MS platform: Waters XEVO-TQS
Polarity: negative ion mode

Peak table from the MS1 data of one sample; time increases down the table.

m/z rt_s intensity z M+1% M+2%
151.489 135 3.1e6 - - -
150.464 135 3.0e6 - - -
182.612 135 3.0e6 - - -
183.316 135 2.9e6 - - -
162.888 135 2.7e6 - - -
61.701 135 2.6e6 - - -
62.149 135 2.4e6 - - -
183.252 135 2.2e6 - - -
234.930 135 2.1e6 - - -
134.838 135 1.9e6 - - -
245.304 135 1.9e6 - - -
340.713 135 1.8e6 - - -
135.351 135 1.7e6 - - -
62.085 135 1.5e6 - - -
316.637 135 1.5e6 - - -
336.807 135 1.1e6 - - -
170.253 135 9.9e5 - - -
151.361 137 4.5e6 - - -
58.306 137 2.8e6 - - -
133.045 137 2.7e6 - - -
182.804 137 2.6e6 - - -
182.548 137 2.6e6 - - -
133.301 137 2.2e6 - - -
182.740 137 2.2e6 - - -
316.893 137 2.1e6 - - -
113.256 137 1.9e6 - - -
340.777 137 1.8e6 - - -
132.789 137 1.7e6 - - -
217.064 137 1.6e6 - - -
235.186 137 1.6e6 - - -
286.798 137 1.5e6 - - -
59.459 137 1.3e6 - - -
95.324 137 1.3e6 - - -
213.606 137 1.0e6 - - -
335.526 137 8.5e5 - - -
213.414 139 4.7e6 - - -
168.331 139 3.9e6 - - -
262.913 139 3.8e6 - - -
267.524 139 3.3e6 - - -
173.455 139 3.2e6 - - -
208.996 139 2.9e6 - - -
209.060 139 2.7e6 - - -
216.680 139 2.7e6 - - -
216.872 139 1.8e6 - - -
95.260 139 1.6e6 - - -
317.021 139 1.6e6 - - -
76.751 139 1.6e6 - - -
170.317 139 1.4e6 - - -
233.906 139 1.4e6 - - -
156.484 139 1.1e6 - - -
97.053 139 7.9e5 - - -
119.148 141 3.9e6 - - -
334.950 141 3.2e6 - - -
335.014 141 2.9e6 - - -
334.886 141 2.9e6 - - -
334.630 141 2.7e6 - - -
117.035 141 2.7e6 - - -
335.398 141 2.3e6 - - -
234.994 141 2.3e6 - - -
209.188 141 2.2e6 - - -
156.740 141 2.1e6 - - -
335.270 141 2.1e6 - - -
112.680 141 2.0e6 - - -
164.233 141 1.8e6 - - -
209.252 141 1.7e6 - - -
273.735 141 1.5e6 - - -
163.977 141 1.4e6 - - -
164.105 141 1.4e6 - - -
195.420 141 1.2e6 - - -
286.990 141 1.2e6 - - -
245.432 141 1.1e6 - - -
173.647 141 1.1e6 - - -
316.573 141 1.0e6 - - -
267.396 143 4.3e6 - - -
116.458 143 3.3e6 - - -
163.208 143 3.0e6 - - -
163.272 143 2.9e6 - - -
335.462 143 2.8e6 - - -
335.206 143 2.7e6 - - -
335.334 143 2.5e6 - - -
209.124 143 2.3e6 - - -
163.400 143 2.0e6 - - -
208.611 143 1.9e6 - - -
263.618 143 1.9e6 - - -
267.588 143 1.8e6 - - -
164.297 143 1.6e6 - - -
286.926 143 1.4e6 - - -
287.310 143 1.4e6 - - -
173.711 143 1.2e6 - - -
262.785 145 4.6e6 - - -
267.332 145 4.4e6 - - -
266.691 145 3.8e6 - - -
263.106 145 3.1e6 - - -
263.490 145 2.8e6 - - -
317.277 145 2.3e6 - - -
273.415 145 2.2e6 - - -
266.563 145 2.0e6 - - -
314.844 145 1.5e6 - - -
234.802 145 1.4e6 - - -
220.074 145 1.1e6 - - -
218.601 147 2.9e6 - - -
174.095 147 1.7e6 - - -
94.492 147 1.4e6 - - -
267.204 149 4.2e6 - - -
212.454 149 4.1e6 - - -
267.460 149 3.6e6 - - -
197.149 151 1.4e6 - - -
117.675 151 1.0e6 - - -
266.627 153 3.4e6 - - -
209.060 153 1.7e6 - - -
286.734 153 1.4e6 - - -
310.426 153 9.2e5 - - -
267.844 153 8.8e5 - - -
263.554 155 2.1e6 - - -
244.664 155 1.5e6 - - -
175.312 155 1.4e6 - - -
220.458 155 1.2e6 - - -
117.291 157 2.8e6 - - -
174.223 157 2.6e6 - - -
94.812 157 2.6e6 - - -
157.060 157 2.2e6 - - -
283.468 157 1.8e6 - - -
310.938 157 1.8e6 - - -
183.316 157 1.7e6 - - -
155.844 157 1.6e6 - - -
195.868 157 1.4e6 - - -
202.848 157 1.3e6 - - -
287.182 157 1.3e6 - - -
195.804 157 1.2e6 - - -
182.484 157 9.4e5 - - -
155.331 159 4.5e6 - - -
155.395 159 4.5e6 - - -
116.843 159 4.3e6 - - -
244.920 159 3.3e6 - - -
94.748 159 2.9e6 - - -
174.543 159 2.4e6 - - -
95.132 159 2.4e6 - - -
174.031 159 2.2e6 - - -
58.306 159 2.2e6 - - -
113.320 159 2.0e6 - - -
235.058 159 1.9e6 - - -
219.690 159 1.9e6 - - -
132.597 159 1.9e6 - - -
113.128 159 1.8e6 - - -
293.457 159 1.8e6 - - -
233.778 159 1.7e6 - - -
157.317 159 1.5e6 - - -
203.168 159 1.4e6 - - -
116.394 159 1.3e6 - - -
269.253 159 1.1e6 - - -
272.903 159 1.1e6 - - -
116.971 161 3.4e6 - - -
133.109 161 2.9e6 - - -
95.196 161 2.8e6 - - -
155.459 161 2.7e6 - - -
174.607 161 2.5e6 - - -
334.758 161 2.4e6 - - -
132.725 161 2.4e6 - - -
273.991 161 1.9e6 - - -
170.253 161 1.9e6 - - -
170.125 161 1.7e6 - - -
173.647 161 1.6e6 - - -
77.072 161 1.6e6 - - -
283.532 161 1.5e6 - - -
337.191 161 1.5e6 - - -
334.630 161 1.4e6 - - -
61.829 161 1.4e6 - - -
273.607 161 1.2e6 - - -
314.716 161 1.1e6 - - -
117.739 161 1.0e6 - - -
169.740 163 3.1e6 - - -
175.120 163 2.6e6 - - -
283.148 163 2.3e6 - - -
174.415 163 2.1e6 - - -
173.583 163 2.1e6 - - -
133.173 163 2.0e6 - - -
208.675 163 1.9e6 - - -
283.212 163 1.9e6 - - -
195.612 163 1.9e6 - - -
311.322 163 1.8e6 - - -
203.232 163 1.6e6 - - -
255.549 163 1.4e6 - - -
112.616 163 1.4e6 - - -
316.701 163 1.2e6 - - -
283.596 163 1.2e6 - - -
156.420 163 1.2e6 - - -
195.292 165 4.5e6 - - -
168.331 165 4.2e6 - - -
262.721 165 3.9e6 - - -
117.035 165 3.9e6 - - -
117.355 165 3.3e6 - - -
173.903 165 3.1e6 - - -
213.478 165 3.0e6 - - -
173.455 165 3.0e6 - - -
132.981 165 2.7e6 - - -
274.055 165 2.5e6 - - -
208.803 165 2.4e6 - - -
235.250 165 1.8e6 - - -
273.671 165 1.6e6 - - -
234.930 165 1.6e6 - - -
